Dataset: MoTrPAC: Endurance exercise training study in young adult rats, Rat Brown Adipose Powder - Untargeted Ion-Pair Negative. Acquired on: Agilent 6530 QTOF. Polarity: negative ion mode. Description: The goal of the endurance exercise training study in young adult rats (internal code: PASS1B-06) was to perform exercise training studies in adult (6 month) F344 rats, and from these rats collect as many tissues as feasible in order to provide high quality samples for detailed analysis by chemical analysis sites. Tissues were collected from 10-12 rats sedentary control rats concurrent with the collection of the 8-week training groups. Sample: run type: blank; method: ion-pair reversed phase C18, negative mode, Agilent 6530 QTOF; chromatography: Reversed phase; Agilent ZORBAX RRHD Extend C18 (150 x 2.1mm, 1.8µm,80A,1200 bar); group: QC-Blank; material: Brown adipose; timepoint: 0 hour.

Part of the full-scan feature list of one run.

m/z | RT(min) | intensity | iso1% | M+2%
493.042 | 3.00 | 1.3e3 | - | -
429.012 | 3.00 | 1.3e3 | - | -
369.053 | 3.01 | 3.8e3 | - | -
211.064 | 3.01 | 2.7e3 | - | -
451.056 | 3.01 | 2.2e3 | - | -
281.109 | 3.01 | 1.5e3 | - | -
484.988 | 3.01 | 1.4e3 | - | -
502.970 | 3.03 | 2.2e3 | - | -
411.041 | 3.03 | 2.2e3 | - | -
491.009 | 3.03 | 1.8e3 | - | -
499.984 | 3.03 | 1.7e3 | - | -
716.951 | 3.03 | 1.4e3 | - | -
391.032 | 3.03 | 1.4e3 | - | -
397.050 | 3.03 | 1.3e3 | - | -
212.916 | 3.03 | 1.3e3 | - | -
307.018 | 3.05 | 2.1e3 | - | -
411.002 | 3.05 | 1.4e3 | - | -
532.918 | 3.10 | 1.7e3 | - | -
460.913 | 3.10 | 1.6e3 | - | -
652.919 | 3.10 | 1.5e3 | - | -
696.915 | 3.10 | 1.3e3 | - | -
636.876 | 3.11 | 1.7e3 | - | -
276.940 | 3.11 | 1.5e3 | - | -
376.920 | 3.11 | 1.3e3 | - | -
600.944 | 3.13 | 1.6e3 | - | -
578.934 | 3.13 | 1.5e3 | - | -
398.873 | 3.13 | 1.3e3 | - | -
296.097 | 3.15 | 2.1e3 | - | -
223.020 | 3.15 | 1.8e3 | - | -
100.933 | 3.15 | 1.7e3 | - | -
776.915 | 3.15 | 1.5e3 | - | -
496.877 | 3.15 | 1.5e3 | - | -
658.941 | 3.16 | 2.2e3 | - | -
450.924 | 3.16 | 1.9e3 | - | -
230.870 | 3.16 | 1.5e3 | - | -
738.951 | 3.16 | 1.4e3 | - | -
634.883 | 3.18 | 1.8e3 | - | -
690.908 | 3.18 | 1.7e3 | - | -
774.918 | 3.18 | 1.4e3 | - | -
638.885 | 3.18 | 1.3e3 | - | -
